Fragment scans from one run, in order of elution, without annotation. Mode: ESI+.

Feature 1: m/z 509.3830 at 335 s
491.398:100 492.404:27 378.316:19 196.170:7 311.173:6 209.167:6 213.196:5 326.282:4 379.303:4 494.398:4 100.112:4 265.227:4 309.256:3 210.172:3

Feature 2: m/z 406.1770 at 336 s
133.094:100 225.082:90 231.209:78 292.125:73 213.161:67 332.773:67 248.197:64 389.073:64 389.283:64 114.094:63 245.074:62 388.225:62 380.273:60 169.094:59 264.144:58 388.187:55 114.089:55 389.148:53 253.130:52 113.063:49 302.108:49 352.269:48

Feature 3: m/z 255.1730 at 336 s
238.159:100 197.101:43 141.072:29 196.115:28 155.987:19 120.048:18 182.102:16 170.101:14 226.159:14 114.094:13 125.061:13 123.126:12 96.084:11 153.055:11 154.075:11 198.097:11 143.050:11 186.128:10 135.039:10 184.210:10 181.101:10 111.048:9

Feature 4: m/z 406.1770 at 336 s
219.088:100 81.039:86 220.190:78 101.113:63 150.054:58 324.151:56 98.101:54 114.102:53 120.079:52 389.230:52 223.185:49 114.094:47 140.979:44 214.207:44 268.221:43 241.188:42 247.076:42 257.005:42 195.042:41 220.103:41 190.093:38 213.193:38

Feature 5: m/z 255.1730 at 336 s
238.160:100 197.104:47 154.079:47 222.135:40 197.096:36 129.067:33 212.046:28 83.089:24 186.136:23 208.111:21 172.108:21 184.120:20 109.074:19 198.127:18 149.120:17 241.021:16 200.145:14 169.084:14 170.099:14 203.080:13 240.180:13 240.091:12

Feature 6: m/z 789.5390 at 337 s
789.545:100 683.588:2 772.381:1 365.182:1 600.074:1 183.153:1 723.550:1 205.087:1 353.227:1 558.203:1 591.143:1 554.537:1 645.158:1 754.359:1 128.085:1 249.142:1 505.119:1 661.433:1 684.333:1 700.213:1 766.607:1 449.072:1

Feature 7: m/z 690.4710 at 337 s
604.919:100 435.297:50 534.206:49 633.447:46 682.514:45 546.270:41 461.722:40 410.275:39 304.207:38 411.123:34 627.022:34 662.207:34 516.304:32 473.228:31 601.563:31 247.178:28 465.459:28 682.484:28 214.149:28 666.802:28 433.290:27 454.170:27

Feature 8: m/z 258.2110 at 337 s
142.160:100 100.114:82 240.174:23 240.183:22 143.168:14 196.111:11 176.110:10 228.177:9 217.132:7 184.114:7 210.138:6 210.128:6 129.069:6 241.174:5 79.053:5 198.093:5 170.095:4 198.073:4 198.135:4 200.097:4 240.153:4 133.047:4

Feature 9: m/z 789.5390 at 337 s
789.547:100 530.146:1 329.147:1 445.745:1 403.110:1 643.128:1 303.105:1 605.123:1 785.096:1 714.281:1 129.106:1 382.171:1 177.037:1 555.553:1 689.226:1 165.096:1 761.087:1 263.150:1 335.138:1 684.902:1 776.606:1 443.132:1

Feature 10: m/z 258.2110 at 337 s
142.159:100 100.113:40 240.176:19 142.169:15 61.046:8 107.051:7 241.174:6 198.129:4 153.016:4 153.059:4 155.093:4 158.061:3

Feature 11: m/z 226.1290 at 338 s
210.127:100 211.137:96 196.114:79 184.114:25 197.119:20 182.097:13 183.044:9 157.088:8 99.974:7 212.139:7 101.953:6 144.097:5 224.153:5 152.060:4 158.095:4 145.056:4 165.068:4 197.189:4 115.062:3 135.110:3 204.901:3 134.074:3

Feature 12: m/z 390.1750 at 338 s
149.027:100 373.232:87 261.958:73 199.082:63 349.155:63 260.114:58 308.241:58 133.069:51 96.080:49 165.067:49 209.106:46 236.088:45 110.059:44 199.112:42 133.024:39 200.103:39 241.150:39 386.258:39 198.080:38 291.203:38 151.124:37 349.101:37

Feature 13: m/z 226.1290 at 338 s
210.129:100 211.137:75 196.113:68 182.097:37 197.117:34 170.098:22 196.124:20 211.149:17 98.965:16 158.095:14 157.091:12 168.091:12 211.124:11 184.110:11 212.146:10 103.060:9 155.084:8 183.096:8 172.983:7 138.973:7 162.056:7 111.990:7

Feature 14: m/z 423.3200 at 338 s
256.096:100 103.080:75 309.145:64 201.172:59 367.194:58 202.168:57 361.278:55 175.030:52 217.205:51 340.981:48 275.104:46 313.085:46 133.089:45 120.081:44 149.027:41 406.272:41 166.081:40 137.103:39 221.147:38 289.177:38 91.057:37 380.218:36

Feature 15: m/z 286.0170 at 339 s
168.007:100 268.207:40 169.014:21 258.048:20 240.044:16 269.217:14 140.013:10 229.049:10 122.047:6 257.043:6 199.148:6 212.048:6 147.066:5 269.207:5 145.070:5 241.054:4 212.063:4 114.092:4 184.049:4 205.102:4 254.086:4 211.043:4

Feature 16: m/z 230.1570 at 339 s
153.048:100 125.016:45 146.099:21 201.158:20 215.178:13 153.061:13 160.114:12 200.143:11 125.024:10 172.113:9 214.157:9 158.097:8 169.098:7 122.104:7 105.071:6 128.068:6 118.041:6 147.100:6 121.092:6 120.082:6 202.079:6 93.066:6

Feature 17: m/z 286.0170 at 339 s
168.006:100 268.205:33 229.050:28 118.040:26 140.010:20 258.061:18 240.043:14 269.208:12 98.982:10 68.998:9 169.012:9 258.048:9 140.019:9 188.056:9 259.057:9 212.051:8 147.047:7 173.098:7 211.081:7 131.050:7 153.074:7 154.040:6

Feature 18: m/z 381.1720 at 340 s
149.023:100 112.116:88 105.032:78 152.114:77 182.158:73 265.152:65 207.064:63 234.122:58 154.130:52 165.034:50 209.081:48 364.196:48 99.045:45 105.074:45 211.118:45 98.099:44 295.057:44 358.236:43 136.930:42 299.210:40 155.038:39 161.109:38

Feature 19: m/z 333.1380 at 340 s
251.091:100 282.233:82 109.065:80 148.120:78 154.134:77 175.115:73 114.094:73 77.045:67 121.101:65 276.146:65 287.217:63 124.113:60 186.105:60 235.050:60 293.169:60 194.118:58 221.099:58 316.173:58 114.103:57 85.066:55 182.119:55 231.083:55

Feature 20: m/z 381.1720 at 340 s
166.134:100 207.066:97 321.198:60 299.128:56 299.148:54 218.042:51 271.075:46 227.113:45 336.134:44 140.038:43 177.974:43 279.118:43 196.127:42 281.036:39 252.202:38 169.100:37 341.154:37 278.051:34 300.112:34 93.078:33 328.189:33 226.194:32

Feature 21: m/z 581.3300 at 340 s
292.227:100 458.140:62 513.188:62 337.079:58 479.160:56 566.696:56 516.156:51 533.743:51 322.369:49 436.284:48 257.068:45 364.158:45 465.019:45 472.129:45 123.043:44 234.163:42 563.255:42 564.305:41 168.058:39 482.868:39 142.056:38 282.051:38

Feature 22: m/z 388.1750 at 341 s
360.206:100 361.214:35 214.162:29 370.193:29 256.138:25 228.138:16 114.096:12 267.065:9 187.117:9 132.079:7 212.761:6 306.176:6 374.079:5 87.088:5 120.050:5 233.170:5 257.133:5 371.135:4 370.225:4 132.089:4 100.122:4 176.099:4

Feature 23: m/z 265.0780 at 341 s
149.028:100 149.021:42 207.068:30 121.030:23 166.016:12 139.038:6 219.104:6 135.107:6 189.052:5 207.058:5 208.074:5 134.910:4 221.136:4 166.103:4 215.127:4 139.110:4 246.027:4 119.055:4 125.062:4 194.116:4 150.034:4 121.103:3

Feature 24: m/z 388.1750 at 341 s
360.208:100 361.217:19 214.161:18 228.138:16 256.136:12 132.080:10 302.738:6 239.129:5 133.088:5 256.147:5 149.065:5 140.075:4 217.173:4 149.038:3 214.178:3 255.198:3 215.168:3 95.089:3

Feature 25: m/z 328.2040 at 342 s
114.093:100 184.085:26 328.203:20 100.117:15 128.151:13 164.989:12 220.118:12 247.141:12 210.149:12 288.163:12 148.123:11 105.057:11 312.054:10 183.156:10 220.080:10 229.106:9 269.121:9 88.021:9 142.126:9 196.177:9 115.042:9 191.071:9

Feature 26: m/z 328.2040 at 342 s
114.090:100 247.147:46 184.084:25 144.070:24 184.076:21 105.046:20 97.104:19 114.054:19 223.078:17 96.081:16 257.147:15 168.075:15 96.090:12 189.096:12 184.048:12 204.007:12 204.989:11 228.119:11 115.052:11 222.195:11 153.074:10 237.082:10

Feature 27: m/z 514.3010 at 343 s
285.111:100 497.327:66 287.120:37 142.113:36 265.113:33 487.230:31 209.115:30 479.302:29 432.264:28 450.311:27 468.301:27 387.150:26 102.058:26 256.077:26 170.119:24 301.064:24 501.858:24 205.130:24 88.052:23 214.103:23 397.001:23 483.184:23

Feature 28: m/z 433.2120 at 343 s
359.194:100 373.210:97 179.081:89 389.175:86 159.156:83 213.100:72 317.042:70 347.170:70 184.096:67 100.081:66 167.073:66 137.060:64 148.126:64 299.852:64 210.156:61 294.902:61 392.220:59 281.112:58 285.136:58 341.210:56 372.224:55 416.230:55

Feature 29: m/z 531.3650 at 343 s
133.083:100 359.781:48 148.103:44 177.114:44 417.191:40 155.079:36 484.805:35 489.178:35 515.220:33 392.141:32 468.246:32 496.322:31 406.109:30 416.200:27 361.298:27 439.209:26 221.118:25 265.100:25 255.103:24 476.193:24 361.110:23 494.290:23

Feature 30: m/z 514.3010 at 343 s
103.082:100 285.112:61 322.198:47 99.086:41 124.047:41 455.883:37 210.154:35 201.171:34 433.281:34 390.925:31 137.061:29 102.060:28 137.108:27 432.229:27 341.245:26 107.051:26 231.152:24 432.260:23 479.292:23 217.106:22 321.084:22 344.242:22

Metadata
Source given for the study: cover crops
Preparation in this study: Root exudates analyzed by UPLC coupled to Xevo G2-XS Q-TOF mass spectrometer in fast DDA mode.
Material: root exudate
Title: CoverCrop RootExudates LCMS/MS DDA
Tags: cover crops
Repository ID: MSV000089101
